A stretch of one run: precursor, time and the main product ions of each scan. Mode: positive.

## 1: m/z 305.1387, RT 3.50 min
-----
305.139/100%
229.074/26%
80.949/20%
303.114/19%
85.061/19%
231.127/19%
275.098/19%
213.120/17%
282.055/14%
249.098/4%
-----

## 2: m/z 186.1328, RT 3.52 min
-----
163.115/100%
181.126/49%
186.129/36%
75.027/14%
127.091/13%
93.070/10%
169.975/10%
127.963/10%
145.103/10%
164.000/7%
-----

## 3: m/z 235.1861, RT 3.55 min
-----
86.092/100%
208.148/26%
210.957/26%
-----

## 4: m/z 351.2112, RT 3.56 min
-----
351.214/100%
235.090/10%
333.206/10%
249.150/9%
349.205/8%
333.145/7%
330.086/7%
277.112/6%
308.157/6%
306.171/6%
333.308/6%
296.072/6%
349.162/6%
334.171/5%
-----

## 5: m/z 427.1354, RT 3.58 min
-----
269.170/100%
121.074/92%
181.041/92%
287.116/91%
241.155/86%
195.103/82%
115.036/80%
295.140/80%
199.112/79%
409.215/79%
163.977/77%
231.047/77%
385.287/77%
425.067/76%
-----

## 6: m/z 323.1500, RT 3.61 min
-----
305.152/100%
115.037/98%
174.092/92%
97.065/90%
109.062/89%
263.135/87%
195.102/85%
113.055/84%
125.093/63%
317.042/55%
-----

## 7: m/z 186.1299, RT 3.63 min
-----
186.129/100%
163.111/86%
181.122/40%
146.961/20%
169.083/19%
127.093/19%
182.132/17%
140.997/15%
161.092/13%
145.113/12%
143.084/11%
168.137/10%
164.117/10%
137.091/10%
-----

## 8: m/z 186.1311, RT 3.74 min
-----
186.132/100%
163.114/94%
181.126/41%
99.066/9%
163.937/8%
127.098/8%
145.104/7%
164.114/6%
173.113/4%
167.072/4%
163.046/4%
144.994/4%
157.102/4%
93.035/4%
-----

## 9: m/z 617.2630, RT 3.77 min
-----
617.258/100%
268.986/19%
466.155/12%
254.921/11%
389.811/11%
291.945/10%
286.177/10%
135.050/10%
271.945/10%
308.130/10%
347.101/10%
352.930/10%
416.963/10%
399.129/9%
-----

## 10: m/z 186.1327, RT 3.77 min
-----
163.113/100%
181.123/28%
182.129/14%
93.038/9%
141.958/8%
161.964/8%
159.012/7%
164.122/7%
127.089/7%
133.104/7%
143.091/6%
145.104/5%
173.934/2%
-----

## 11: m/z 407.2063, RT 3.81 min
-----
407.204/100%
247.072/48%
347.991/30%
163.068/23%
161.065/20%
405.234/20%
168.069/19%
318.159/18%
270.159/17%
341.115/17%
265.138/17%
173.059/14%
265.067/14%
387.142/13%
-----

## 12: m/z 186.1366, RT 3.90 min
-----
163.115/100%
181.126/56%
145.104/25%
164.116/19%
127.087/11%
75.026/10%
128.100/10%
135.083/8%
182.126/8%
89.042/8%
95.017/8%
115.056/8%
163.167/7%
183.124/7%
-----

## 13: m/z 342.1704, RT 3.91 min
-----
307.194/100%
127.119/95%
129.125/81%
193.156/81%
279.135/71%
276.991/70%
133.097/66%
216.108/66%
227.162/62%
215.091/60%
324.161/60%
214.090/56%
265.116/56%
303.067/56%
-----

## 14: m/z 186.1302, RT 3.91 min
-----
163.115/100%
186.130/58%
181.126/20%
127.096/10%
163.999/7%
142.957/6%
75.022/5%
164.116/4%
182.132/4%
177.019/4%
159.008/4%
89.040/2%
168.004/2%
-----

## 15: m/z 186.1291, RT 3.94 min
-----
163.115/100%
186.131/67%
181.125/51%
182.129/8%
165.122/7%
145.108/7%
164.120/7%
127.097/6%
99.065/5%
89.041/4%
181.013/4%
115.059/4%
146.104/4%
162.007/3%
-----

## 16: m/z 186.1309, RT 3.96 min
-----
186.130/100%
163.115/76%
181.125/36%
145.105/17%
182.126/11%
164.114/8%
93.037/7%
99.064/6%
79.022/6%
85.104/5%
128.100/4%
169.125/4%
127.096/4%
146.107/3%
-----

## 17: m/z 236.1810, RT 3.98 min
-----
236.182/100%
86.096/35%
177.048/15%
179.110/14%
163.016/13%
174.976/13%
177.092/12%
193.122/10%
-----

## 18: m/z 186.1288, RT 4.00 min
-----
163.115/100%
186.132/67%
181.127/26%
164.115/18%
145.103/14%
182.129/5%
125.064/5%
95.038/5%
127.090/4%
-----

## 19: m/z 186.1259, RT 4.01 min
-----
163.115/100%
181.125/41%
145.101/12%
164.116/10%
165.114/6%
77.007/5%
135.077/4%
182.125/4%
109.099/3%
99.057/3%
128.100/3%
127.097/2%
107.053/2%
-----

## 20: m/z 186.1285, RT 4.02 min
-----
163.115/100%
186.131/78%
181.126/33%
145.103/16%
164.118/13%
127.093/7%
182.125/6%
93.036/5%
167.115/4%
89.043/3%
165.123/3%
151.118/3%
146.113/2%
181.974/2%
-----

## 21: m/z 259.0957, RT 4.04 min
-----
259.095/100%
136.075/11%
243.127/10%
217.027/9%
229.224/9%
219.950/8%
223.128/6%
-----

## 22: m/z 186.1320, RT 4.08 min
-----
163.115/100%
186.131/61%
181.126/32%
127.096/12%
164.117/12%
161.096/6%
174.974/5%
146.105/5%
99.062/5%
145.107/4%
97.045/4%
141.090/4%
121.072/4%
113.025/3%
-----

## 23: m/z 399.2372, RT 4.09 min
-----
399.239/100%
271.022/23%
177.118/19%
354.121/19%
239.153/18%
344.118/17%
359.101/16%
189.131/15%
288.174/15%
249.110/14%
352.142/14%
173.117/14%
355.238/13%
189.091/12%
-----

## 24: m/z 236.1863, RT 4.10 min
-----
236.185/100%
86.098/69%
135.086/17%
179.111/15%
101.053/13%
230.002/13%
214.927/12%
125.033/11%
173.960/9%
201.164/8%
173.075/5%
-----

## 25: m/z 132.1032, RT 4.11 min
-----
132.100/100%
86.097/27%
87.098/21%
88.011/20%
-----

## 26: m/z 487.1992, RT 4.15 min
-----
325.145/100%
326.137/23%
217.084/17%
203.072/15%
177.059/14%
266.136/12%
451.283/12%
156.088/12%
147.042/11%
279.187/11%
274.156/11%
295.236/11%
427.313/11%
85.064/11%
-----

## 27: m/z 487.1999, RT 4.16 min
-----
325.146/100%
133.086/34%
326.140/27%
183.099/26%
183.132/25%
323.154/23%
193.117/22%
276.170/19%
177.050/19%
253.167/18%
188.076/17%
484.305/16%
103.074/16%
134.084/15%
-----

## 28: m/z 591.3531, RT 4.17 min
-----
278.189/100%
279.192/22%
366.317/10%
260.013/8%
367.127/7%
447.234/7%
470.238/7%
205.100/7%
191.092/7%
281.172/7%
376.112/7%
181.056/6%
217.150/6%
233.141/6%
-----

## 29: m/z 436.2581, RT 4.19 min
-----
401.214/100%
231.119/84%
245.135/55%
227.127/50%
115.079/35%
251.113/34%
167.066/33%
381.189/31%
109.100/25%
171.107/24%
267.080/24%
228.141/21%
317.173/20%
125.093/18%
-----

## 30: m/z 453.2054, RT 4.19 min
-----
451.264/100%
453.202/44%
335.186/39%
404.050/24%
211.094/21%
437.294/20%
350.011/19%
228.090/18%
395.121/17%
195.137/17%
243.185/17%
337.096/17%
225.116/16%
309.173/16%
-----

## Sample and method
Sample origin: Homo sapiens
Acquired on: maXis
Study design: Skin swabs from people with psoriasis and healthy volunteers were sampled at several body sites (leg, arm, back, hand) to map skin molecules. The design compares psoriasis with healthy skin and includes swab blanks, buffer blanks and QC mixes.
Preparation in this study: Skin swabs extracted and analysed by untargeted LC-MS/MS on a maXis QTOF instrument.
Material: skin swab
Clinical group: psoriasis
Data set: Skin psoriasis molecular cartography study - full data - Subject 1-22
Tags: Skin, Psoriasis
Repository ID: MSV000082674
